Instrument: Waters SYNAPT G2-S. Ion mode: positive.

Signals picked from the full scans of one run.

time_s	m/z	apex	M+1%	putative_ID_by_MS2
638	477.228	1.6e4	-
638	763.403	1.1e4	-
643	820.175	1.4e4	-
643	763.279	1.1e4	-
647	763.531	1.1e4	-
652	462.265	3.5e6	-
652	480.275	5.4e5	-
661	673.225	1.1e4	-
665	461.305	4.6e4	-
665	417.280	2.6e4	21
665	549.357	1.3e4	-
674	159.116	1.2e4	-
678	505.259	4.7e4	-
678	391.207	1.7e4	-
678	283.173	1.1e4	-
683	301.215	4.1e4	-
687	464.280	7.9e4	32
687	522.283	1.5e4	-
687	439.318	1.4e4	-
687	457.328	1.2e4	-
692	240.232	1.1e6	-
692	425.155	5.5e4	-
692	337.251	2.0e4	-
692	839.561	1.1e4	-
695	288.289	2.7e5	-
695	413.305	1.9e4	-
699	105.070	4.1e4	-
713	839.457	6.1e4	-
713	839.657	5.0e4	-
713	839.255	4.5e4	19
713	475.138	3.7e4	37
713	839.857	3.5e4	-
713	359.218	3.4e4	-
713	839.056	2.0e4	-
713	840.057	1.9e4	-
713	843.849	1.1e4	-
713	534.317	1.1e4	-
722	119.086	2.5e5	-
722	316.320	1.1e5	-
722	337.234	3.2e4	-
722	212.970	1.4e4	-
722	279.231	1.3e4	-
722	492.306	1.2e4	-
722	133.065	1.1e4	-
726	268.263	6.9e5	-
726	397.161	1.5e4	27
726	639.284	1.2e4	-
726	279.092	1.1e4	19
726	645.296	1.1e4	31
726	536.332	1.1e4	-
729	780.548	1.5e5	42	C42H80NNaO8P+
729	361.234	3.6e4	-
729	778.532	3.0e4	48
729	796.520	2.8e4	-
729	327.231	1.7e4	-
729	303.231	1.2e4	-
734	542.322	3.4e6	-
734	564.304	4.9e5	40	C28H48NNaO7P+
734	490.288	6.7e4	-
734	476.276	2.2e4	-
734	463.303	1.3e4	-
734	526.312	1.2e4	28
738	518.322	8.5e5	-	LPC 18:3, C26H48NO7P [M+H]+
738	540.303	2.3e5	-	C26H48NNaO7P+
738	341.304	1.4e5	22
738	623.314	1.1e5	27	C27H53NaO12P+
738	583.321	1.0e5	28
738	514.392	7.0e4	-
738	558.419	6.2e4	-
738	470.367	5.8e4	-
738	520.328	3.7e4	-
743	494.322	6.2e6	-
743	516.304	7.5e5	-
743	457.231	1.1e5	-
743	602.444	6.2e4	-
747	361.272	6.4e5	-
747	566.317	1.2e5	29
747	385.272	3.2e4	-
747	507.244	1.1e4	-
752	569.341	3.4e6	-
752	502.291	3.3e6	27
752	544.337	2.4e6	30	LPC 20:4, C28H50NO7P [M+H]+
752	524.272	2.9e5	-
752	485.283	1.7e5	-
752	836.589	1.1e5	-
752	526.290	1.0e5	27
752	797.519	5.9e4	40
752	479.294	2.4e4	-
752	652.408	1.0e4	-
756	520.338	6.9e6	36
756	616.460	1.8e6	31
756	572.434	1.7e6	28
756	660.486	1.5e6	33
756	704.512	1.0e6	33
756	748.538	5.1e5	36
756	502.327	2.5e5	-
756	555.408	1.8e5	27
756	792.564	1.7e5	39
756	621.415	1.6e5	30
756	284.330	1.5e5	-
756	665.441	1.5e5	-
756	599.434	1.4e5	30
756	104.107	9.5e4	-
756	638.392	3.2e4	-
756	548.296	2.0e4	-
756	415.254	1.4e4	-
760	528.408	2.2e6	27
760	484.382	2.0e6	24
760	423.330	1.0e6	22
760	440.356	7.9e5	22
760	467.356	7.6e5	23
760	379.304	6.6e5	20
760	401.286	4.0e5	19
760	445.312	4.0e5	22
760	511.382	3.6e5	-
760	489.338	3.2e5	23
760	533.363	2.7e5	-
760	335.278	2.2e5	-
760	357.260	2.1e5	-
760	133.086	1.6e5	-
760	577.389	1.6e5	-
760	239.149	9.2e4	10
760	177.112	9.2e4	-
760	313.234	8.5e4	-
760	283.174	8.2e4	-
760	396.330	7.0e4	-
760	195.122	6.8e4	9
760	461.285	6.5e4	24
760	273.242	5.4e4	-
760	508.337	5.4e4	28
760	529.309	5.3e4	-
760	327.200	4.8e4	-
760	552.339	3.6e4	-
760	506.316	3.3e4	-
760	221.138	2.8e4	-
760	371.228	2.1e4	-
760	265.164	1.5e4	-
760	573.364	1.4e4	-
760	151.097	1.2e4	-
765	184.073	1.3e6	4
765	125.000	3.8e4	-
765	327.231	1.8e4	-
768	546.353	2.7e6	29	LPC 20:3, C28H52NO7P [M+H]+
768	568.335	4.0e5	-	C28H52NNaO7P+
768	313.272	1.8e5	-
768	630.475	1.4e5	33
768	674.502	1.3e5	-
768	528.342	6.5e4	-
768	303.231	4.4e4	23
768	385.272	4.1e4	27
768	723.482	1.1e4	-
774	496.339	7.6e6	37	LPC 16:0, C24H50NO7P [M+H]+
774	478.327	3.8e5	-
774	586.450	1.6e5	-
774	104.107	1.4e5	-
774	542.424	1.3e5	-
774	498.398	1.1e5	-
774	437.345	6.0e4	-
774	393.320	5.5e4	-
774	459.247	4.2e4	20
777	522.353	5.8e6	-	C26H53NO7P+
777	480.306	1.8e6	-	LPE 18:1, C23H46NO7P [M+H]+
777	339.288	4.0e5	-
777	524.359	2.9e5	12
777	570.280	2.4e5	29	C28H45NO9P+
777	502.288	1.8e5	-
777	552.269	5.2e4	-
777	592.262	4.1e4	31
782	544.335	3.1e5	25
782	546.280	2.6e5	26
782	504.342	1.8e5	25
782	480.343	9.6e4	-
782	732.545	6.9e4	38
782	528.270	6.8e4	29
782	560.309	6.8e4	27
782	568.262	5.9e4	27
782	361.272	3.9e4	-
782	485.262	3.2e4	-
782	106.050	2.9e4	-
782	441.238	2.5e4	-
782	285.220	2.3e4	26
782	572.367	1.9e4	-
782	287.236	1.6e4	-
782	374.268	1.3e4	-
782	526.313	1.2e4	27
786	548.368	1.7e5	29
786	532.335	1.1e5	26
786	764.519	9.4e4	46
786	600.465	5.4e4	-
786	556.439	3.4e4	32
786	570.350	3.2e4	-
786	623.500	2.5e4	44
786	786.500	1.5e4	52
786	508.336	1.5e4	-
790	510.353	7.8e5	25
790	508.374	6.1e5	-
790	790.534	5.7e4	48
790	730.534	2.3e4	48
790	649.516	1.2e4	52
795	758.566	2.3e6	43	C42H81NO8P+
795	782.565	9.8e5	42
795	756.550	5.0e5	43
795	820.522	5.9e4	49
795	768.549	3.1e4	43
795	822.534	3.1e4	-
795	795.508	1.5e4	-
795	494.322	1.0e4	-
799	536.370	6.6e4	29
799	602.425	1.1e4	-
804	184.073	5.7e5	5
804	311.236	8.2e4	23
804	293.225	3.0e4	-
804	794.563	2.7e4	54
804	303.231	2.5e4	27
804	285.221	1.8e4	-
804	558.400	1.1e4	-
808	482.322	2.1e6	24
808	464.312	8.4e5	22
808	341.304	6.4e5	20
808	504.304	5.1e5	23
808	520.277	1.0e5	-
808	310.310	7.2e4	-
808	461.262	5.4e4	-
808	790.584	2.6e4	46
808	301.215	2.3e4	19
808	746.558	2.0e4	44
808	311.257	1.8e4	-
808	702.532	1.7e4	42
808	658.507	1.5e4	-
813	524.369	8.0e6	42	LPC 18:0, C26H54NO7P [M+H]+
813	506.358	3.7e5	26
813	104.107	1.3e5	-
813	614.481	2.0e4	34
813	526.428	1.9e4	25
813	508.337	1.9e4	-
813	570.455	1.6e4	33
817	546.351	2.3e6	27	C26H54NNaO7P+
817	550.384	4.2e5	27	LPC 20:1, C28H56NO7P [M+H]+
817	562.324	3.3e5	25
817	572.366	1.7e5	28
817	487.278	1.7e5	23
817	588.341	2.9e4	-
817	510.353	2.9e4	-
817	834.486	1.5e4	-
820	650.436	6.1e4	36
820	523.355	2.2e4	-
820	672.418	1.7e4	39
820	823.561	1.3e4	77
820	812.515	1.1e4	54
826	806.565	6.0e6	51	C46H80NO8P [M+H]+
826	269.226	1.5e5	-
826	550.626	4.3e4	39
826	287.236	2.3e4	-
826	828.603	1.2e4	-
829	828.547	5.1e6	49	C46H80NO8P [M+Na]+
829	780.548	1.6e6	43
829	832.581	1.2e6	47
829	844.522	8.1e5	46
829	778.534	5.5e5	45
829	800.516	2.3e5	44	C44H76NO8P [M+Na]+
829	810.595	2.2e5	40	PC 38:4, C46H84NO8P [M+H]+
829	796.521	2.2e5	41
829	769.474	1.8e5	46
829	560.366	5.3e4	31
829	795.498	4.4e4	-
829	848.549	4.4e4	-
829	721.474	3.9e4	41
829	645.482	3.7e4	44
829	518.319	3.5e4	27
829	752.518	3.0e4	44
829	785.449	2.9e4	48
829	774.500	2.4e4	-
829	311.125	1.7e4	-
829	610.181	1.7e4	54
829	702.465	1.6e4	-
829	806.621	1.4e4	73
829	806.508	1.3e4	62
829	265.252	1.1e4	-
829	741.445	1.0e4	-
829	719.457	1.0e4	-
829	806.762	1.0e4	54
834	814.531	2.5e4	48
838	762.503	9.0e4	46
838	790.525	3.8e4	49
838	812.503	2.9e4	47
838	784.485	2.8e4	-
838	510.390	2.7e4	32
838	621.484	2.3e4	48
838	838.520	1.3e4	40
838	651.531	1.3e4	48
843	603.290	1.2e5	29
843	538.384	7.5e4	38	LPC 19:0, C27H56NO7P [M+H]+
843	361.272	3.9e4	26
843	621.300	1.8e4	35
843	585.280	1.5e4	37
847	643.282	1.1e5	32
847	659.256	2.5e4	33
847	816.539	2.5e4	-
847	526.373	2.4e4	-
847	665.264	1.5e4	34
851	785.583	2.1e5	-
856	826.532	1.4e6	48
856	800.517	2.1e5	44	C44H76NNaO8P+
856	776.516	8.9e4	44
856	794.506	4.9e4	-
856	767.459	4.8e4	50
856	823.541	4.7e4	43
856	788.518	4.5e4	53
856	816.490	4.1e4	61
856	818.562	3.2e4	50
856	796.580	3.1e4	45
856	611.362	2.5e4	-
856	810.502	2.2e4	-
856	792.489	1.9e4	-
856	849.554	1.8e4	-
856	532.371	1.8e4	-
856	794.601	1.7e4	51
856	385.272	1.7e4	30
856	747.489	1.6e4	50
856	816.584	1.6e4	-
856	518.320	1.4e4	-
856	750.501	1.3e4	-
856	647.498	1.3e4	-
856	808.519	1.2e4	-
856	768.586	1.1e4	55
856	834.528	1.1e4	-
856	643.466	1.0e4	53
860	842.506	2.8e5	45
860	802.531	1.9e5	43
860	579.267	3.3e4	31
860	539.275	1.8e4	30
860	782.507	1.6e4	49
860	783.433	1.2e4	50
860	521.264	1.1e4	-
865	755.533	1.8e5	-
865	740.519	1.0e5	44
865	754.533	8.5e4	-
865	799.545	5.8e4	-
865	599.500	3.8e4	46
865	778.474	1.2e4	-
865	635.521	1.1e4	39
869	689.488	2.7e5	-
869	766.533	1.4e5	46
869	744.550	9.4e4	44	C41H78NO8P [M+H]+
869	625.515	3.4e4	46
869	804.493	1.5e4	44
869	279.093	1.4e4	-
869	281.050	1.0e4	-
874	760.581	3.7e5	42	PC 34:1, C42H82NO8P [M+H]+
874	770.565	9.0e4	47
874	434.234	5.2e4	27
874	456.216	2.2e4	-
874	790.566	1.3e4	-
874	793.480	1.3e4	-
874	309.220	1.3e4	-
874	436.249	1.2e4	-
874	478.198	1.2e4	-
874	259.168	1.1e4	-
877	830.565	1.5e6	50
877	834.596	3.3e5	48	C48H85NO8P+
877	738.503	4.4e4	-
877	760.485	1.5e4	48
877	597.485	1.5e4	-
881	731.411	1.5e4	-
881	337.273	1.4e4	24
881	473.264	1.2e4	24
881	531.267	1.1e4	29
886	782.566	4.6e6	47
886	552.400	3.9e4	50
890	808.580	9.7e5	48
895	663.451	1.3e6	43	Tris(2,4-di-tert-butylphenyl)phosphate, C42H63O4P [M+H]+
895	607.389	1.5e5	39
895	685.433	1.4e5	44
895	327.077	1.1e5	-
895	383.139	1.0e5	21	C22H24O4P+
895	701.406	8.1e4	43
895	439.202	6.2e4	28
895	495.264	5.1e4	33
895	551.326	3.9e4	40
895	782.621	1.2e4	77
899	804.548	3.3e6	46
899	820.521	7.6e5	44
899	802.532	6.7e5	45
899	846.535	1.7e5	45
899	745.474	9.0e4	43
899	776.517	7.1e4	46
899	574.382	2.9e4	34
899	812.537	2.8e4	-
899	774.250	2.6e4	77
899	761.448	2.3e4	46
899	743.459	2.3e4	-
899	771.490	2.3e4	48
899	746.563	2.2e4	53
899	621.483	1.8e4	-
899	792.491	1.7e4	-
899	800.532	1.6e4	-
899	355.069	1.3e4	31
899	824.533	1.2e4	-
899	842.570	1.1e4	-
899	810.528	1.1e4	46
